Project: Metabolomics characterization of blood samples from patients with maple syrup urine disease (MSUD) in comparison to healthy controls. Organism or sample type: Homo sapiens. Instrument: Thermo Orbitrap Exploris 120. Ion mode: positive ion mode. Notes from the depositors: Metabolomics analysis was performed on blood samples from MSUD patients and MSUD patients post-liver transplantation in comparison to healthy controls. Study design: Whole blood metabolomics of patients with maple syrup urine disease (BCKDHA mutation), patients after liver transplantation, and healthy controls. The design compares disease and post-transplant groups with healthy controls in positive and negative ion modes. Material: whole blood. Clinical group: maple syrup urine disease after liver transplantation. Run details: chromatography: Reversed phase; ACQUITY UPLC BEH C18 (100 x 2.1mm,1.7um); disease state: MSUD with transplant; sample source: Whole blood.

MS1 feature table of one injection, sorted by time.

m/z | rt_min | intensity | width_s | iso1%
309.0673 | 0.67 | 1.0e5 | 3 | -
495.1018 | 0.67 | 1.0e5 | 3 | -
237.0634 | 0.67 | 3.7e5 | 3 | -
263.1239 | 0.67 | 3.2e5 | 5 | -
131.0816 | 0.67 | 1.8e5 | 4 | -
773.0390 | 0.67 | 1.6e5 | 5 | -
293.1319 | 0.67 | 1.2e5 | 5 | -
177.0506 | 0.68 | 2.5e5 | 4 | -
293.1191 | 0.68 | 2.0e5 | 9 | -
217.1184 | 0.68 | 1.5e5 | 3 | -
292.1148 | 0.68 | 1.4e5 | 3 | -
131.1180 | 0.68 | 1.3e5 | 4 | -
818.1225 | 0.68 | 1.0e5 | 3 | -
206.1023 | 0.69 | 9.2e5 | 3 | 7
223.0636 | 0.69 | 9.0e5 | 20 | -
118.0864 | 0.69 | 8.6e5 | 2 | -
329.1595 | 0.69 | 2.7e5 | 39 | -
134.0448 | 0.69 | 1.9e5 | 4 | -
255.2318 | 0.69 | 1.6e5 | 20 | -
246.1084 | 0.69 | 1.5e5 | 4 | -
134.1176 | 0.69 | 1.5e5 | 3 | -
85.0649 | 0.69 | 1.4e5 | 10 | -
148.0969 | 0.69 | 1.1e5 | 5 | -
234.1449 | 0.69 | 1.0e5 | 3 | -
450.0187 | 0.69 | 4.6e5 | 5 | 14
465.9927 | 0.69 | 3.2e5 | 3 | -
315.0679 | 0.69 | 2.5e5 | 14 | -
855.0662 | 0.69 | 1.4e5 | 3 | -
516.9249 | 0.69 | 1.0e5 | 5 | -
720.1278 | 0.70 | 5.3e5 | 5 | 20
448.2905 | 0.70 | 4.7e5 | 6 | -
157.0108 | 0.70 | 2.4e5 | 4 | -
320.1092 | 0.70 | 1.5e5 | 4 | -
173.0920 | 0.70 | 1.5e5 | 3 | -
176.1030 | 0.70 | 1.5e5 | 2 | -
257.0667 | 0.70 | 1.4e5 | 2 | -
254.0087 | 0.70 | 9.9e4 | 2 | -
526.9539 | 0.70 | 4.3e5 | 8 | -
128.0707 | 0.70 | 1.8e5 | 6 | -
379.5406 | 0.70 | 1.8e5 | 3 | -
218.9813 | 0.70 | 1.0e5 | 4 | -
294.0914 | 0.70 | 9.7e4 | 3 | -
560.0791 | 0.71 | 1.2e6 | 4 | -
236.0958 | 0.71 | 7.0e5 | 12 | -
549.9719 | 0.71 | 4.0e5 | 2 | -
577.9668 | 0.71 | 3.4e5 | 3 | -
351.1509 | 0.71 | 2.1e5 | 8 | -
449.2939 | 0.71 | 1.1e5 | 7 | -
223.6341 | 0.71 | 7.8e5 | 2 | -
187.1077 | 0.71 | 4.5e5 | 3 | -
293.1118 | 0.71 | 4.4e5 | 7 | -
343.2114 | 0.71 | 3.6e5 | 63 | -
262.1032 | 0.71 | 1.7e5 | 3 | -
251.5061 | 0.71 | 1.1e5 | 4 | -
174.0760 | 0.72 | 2.0e5 | 4 | -
561.0829 | 0.72 | 1.8e5 | 4 | 26
446.2611 | 0.72 | 1.1e5 | 2 | -
225.0605 | 0.72 | 1.0e5 | 16 | -
266.9666 | 0.72 | 7.0e5 | 12 | -
148.0427 | 0.72 | 3.9e5 | 3 | -
102.9705 | 0.72 | 3.0e5 | 11 | -
293.1313 | 0.72 | 1.0e5 | 3 | -
130.0864 | 0.73 | 1.6e5 | 3 | -
294.1123 | 0.73 | 1.1e5 | 6 | -
160.0606 | 0.73 | 7.7e5 | 1 | -
84.9598 | 0.73 | 3.9e5 | 8 | -
335.0638 | 0.73 | 3.9e5 | 3 | -
684.2558 | 0.73 | 2.6e5 | 6 | 26
667.2296 | 0.73 | 2.3e5 | 4 | -
224.1356 | 0.73 | 1.7e5 | 2 | -
293.1245 | 0.73 | 1.1e5 | 5 | -
689.2114 | 0.73 | 1.1e5 | 4 | -
176.1281 | 0.73 | 1.0e5 | 3 | -
148.0604 | 0.74 | 2.7e5 | 3 | -
120.9810 | 0.74 | 1.2e5 | 11 | -
210.0709 | 0.74 | 1.2e5 | 2 | -
205.0818 | 0.74 | 1.0e5 | 6 | -
73.0284 | 0.74 | 9.8e4 | 10 | -
649.2192 | 0.74 | 1.4e5 | 6 | 36
243.1577 | 0.74 | 1.1e5 | 4 | -
180.0880 | 0.75 | 9.3e5 | 2 | 7
259.0925 | 0.75 | 4.3e5 | 2 | -
205.1183 | 0.75 | 1.0e5 | 3 | -
245.1132 | 0.75 | 7.8e5 | 3 | -
200.9724 | 0.75 | 5.1e5 | 13 | -
432.0568 | 0.75 | 4.4e5 | 2 | 13
367.9913 | 0.75 | 2.7e5 | 14 | -
606.0847 | 0.75 | 2.4e5 | 6 | -
143.0815 | 0.75 | 2.0e5 | 3 | -
466.1351 | 0.75 | 1.8e5 | 3 | -
136.0617 | 0.75 | 1.7e5 | 2 | -
130.9652 | 0.75 | 1.7e5 | 7 | -
315.0700 | 0.75 | 1.7e5 | 8 | -
177.9563 | 0.75 | 1.6e5 | 7 | -
307.1134 | 0.75 | 1.5e5 | 5 | -
105.0035 | 0.75 | 1.4e5 | 11 | -
187.9956 | 0.75 | 1.0e5 | 2 | -
101.0963 | 0.76 | 6.0e5 | 22 | -
325.0433 | 0.76 | 3.7e5 | 3 | 11
185.9986 | 0.76 | 2.9e5 | 3 | -
229.1183 | 0.76 | 2.6e5 | 3 | -
152.0567 | 0.76 | 3.8e5 | 2 | -
148.9757 | 0.76 | 3.0e5 | 9 | -
174.0873 | 0.76 | 1.6e5 | 3 | -
118.9427 | 0.76 | 1.3e5 | 9 | -
136.9532 | 0.76 | 1.3e5 | 4 | -
519.3025 | 0.76 | 1.2e5 | 4 | -
174.9568 | 0.76 | 9.9e4 | 4 | -
277.1031 | 0.77 | 9.1e5 | 2 | 11
248.1129 | 0.77 | 5.0e5 | 2 | 12
315.0947 | 0.77 | 1.3e5 | 6 | -
260.1548 | 0.77 | 1.1e5 | 5 | -
206.6531 | 0.77 | 3.5e5 | 1 | -
152.0376 | 0.77 | 1.4e5 | 2 | -
474.1038 | 0.78 | 9.2e5 | 2 | 14
192.0325 | 0.78 | 7.9e5 | 3 | 6
276.1190 | 0.78 | 4.8e5 | 2 | -
224.0682 | 0.78 | 3.5e5 | 3 | -
362.9853 | 0.78 | 1.7e5 | 12 | -
206.0481 | 0.78 | 1.3e5 | 3 | -
269.1166 | 0.78 | 9.9e4 | 2 | -
167.0927 | 0.78 | 1.3e6 | 2 | 6
161.9696 | 0.78 | 3.7e5 | 9 | -
180.0325 | 0.78 | 1.3e5 | 2 | -
310.1496 | 0.78 | 1.1e5 | 3 | -
485.0706 | 0.78 | 9.6e4 | 1 | -
140.0682 | 0.79 | 2.6e5 | 2 | -
784.3085 | 0.79 | 1.5e5 | 1 | -
435.1359 | 0.79 | 1.1e5 | 1 | -
463.0885 | 0.79 | 1.3e6 | 2 | 16
520.3119 | 0.79 | 6.1e5 | 3 | -
458.0824 | 0.79 | 5.2e5 | 2 | -
580.1675 | 0.79 | 3.3e5 | 2 | 27
409.1818 | 0.79 | 2.9e5 | 2 | -
384.0455 | 0.79 | 2.6e5 | 2 | -
499.0652 | 0.79 | 2.1e5 | 2 | -
316.0775 | 0.79 | 1.9e5 | 10 | -
202.0386 | 0.79 | 1.6e5 | 2 | -
135.9454 | 0.79 | 1.6e5 | 5 | -
339.0701 | 0.79 | 1.5e5 | 2 | -
292.1029 | 0.79 | 1.4e5 | 3 | -
163.9402 | 0.79 | 1.4e5 | 5 | -
684.1417 | 0.79 | 1.2e5 | 2 | -
181.9509 | 0.79 | 1.1e5 | 3 | -
220.0492 | 0.79 | 1.1e5 | 2 | -
306.0948 | 0.79 | 1.0e5 | 1 | -
73.0773 | 0.79 | 9.7e4 | 1 | -
344.2149 | 0.79 | 9.5e4 | 16 | -
191.0485 | 0.80 | 7.8e5 | 2 | -
146.1176 | 0.80 | 4.8e5 | 2 | -
291.0971 | 0.80 | 2.8e5 | 2 | -
173.0669 | 0.80 | 2.7e5 | 2 | -
378.1154 | 0.80 | 1.7e5 | 2 | -
288.0845 | 0.80 | 1.4e5 | 2 | -
95.0163 | 0.80 | 1.3e5 | 4 | -
482.8112 | 0.80 | 1.0e5 | 4 | -
235.1652 | 0.80 | 1.0e5 | 2 | -
274.1033 | 0.80 | 7.4e5 | 2 | 8
163.9650 | 0.80 | 1.4e5 | 8 | -
290.1349 | 0.80 | 1.4e5 | 1 | -
293.1201 | 0.80 | 1.3e5 | 5 | -
246.1085 | 0.80 | 1.2e5 | 2 | -
273.6533 | 0.80 | 1.1e5 | 1 | -
182.9617 | 0.80 | 1.1e5 | 7 | -
124.0394 | 0.80 | 8.6e5 | 2 | -
370.0523 | 0.80 | 8.4e5 | 1 | -
162.0761 | 0.80 | 7.0e5 | 3 | -
298.1317 | 0.80 | 5.6e5 | 1 | -
181.0528 | 0.80 | 5.0e5 | 2 | -
640.1619 | 0.80 | 4.3e5 | 1 | -
231.0975 | 0.80 | 4.3e5 | 2 | -
693.0731 | 0.80 | 2.8e5 | 2 | -
208.0637 | 0.80 | 2.4e5 | 2 | -
521.3154 | 0.80 | 1.9e5 | 3 | -
542.0690 | 0.80 | 1.5e5 | 2 | -
320.1451 | 0.80 | 1.4e5 | 1 | -
155.0815 | 0.80 | 1.2e5 | 2 | -
190.1073 | 0.81 | 5.0e5 | 2 | -
136.0624 | 0.81 | 3.4e5 | 2 | -
186.0873 | 0.81 | 3.0e5 | 1 | -
284.1702 | 0.81 | 1.9e5 | 1 | -
223.0309 | 0.81 | 1.8e5 | 3 | -
718.1000 | 0.81 | 1.6e5 | 1 | -
130.9046 | 0.81 | 1.6e5 | 5 | -
347.1562 | 0.81 | 9.9e4 | 3 | -
77.4562 | 0.81 | 1.0e6 | 4 | -
233.1132 | 0.81 | 9.1e5 | 2 | -
245.0768 | 0.81 | 6.5e5 | 2 | -
77.3469 | 0.81 | 5.3e5 | 2 | -
189.0869 | 0.81 | 4.9e5 | 2 | -
156.0767 | 0.81 | 4.2e5 | 2 | -
87.0180 | 0.81 | 3.7e5 | 2 | -
776.0841 | 0.81 | 3.4e5 | 3 | 34
188.1029 | 0.81 | 3.2e5 | 1 | -
136.0604 | 0.81 | 2.8e5 | 2 | -
484.1167 | 0.81 | 2.7e5 | 2 | -
478.1335 | 0.81 | 2.4e5 | 2 | -
217.1295 | 0.81 | 2.4e5 | 2 | -
375.1985 | 0.81 | 2.0e5 | 1 | -
160.0427 | 0.81 | 1.7e5 | 1 | -
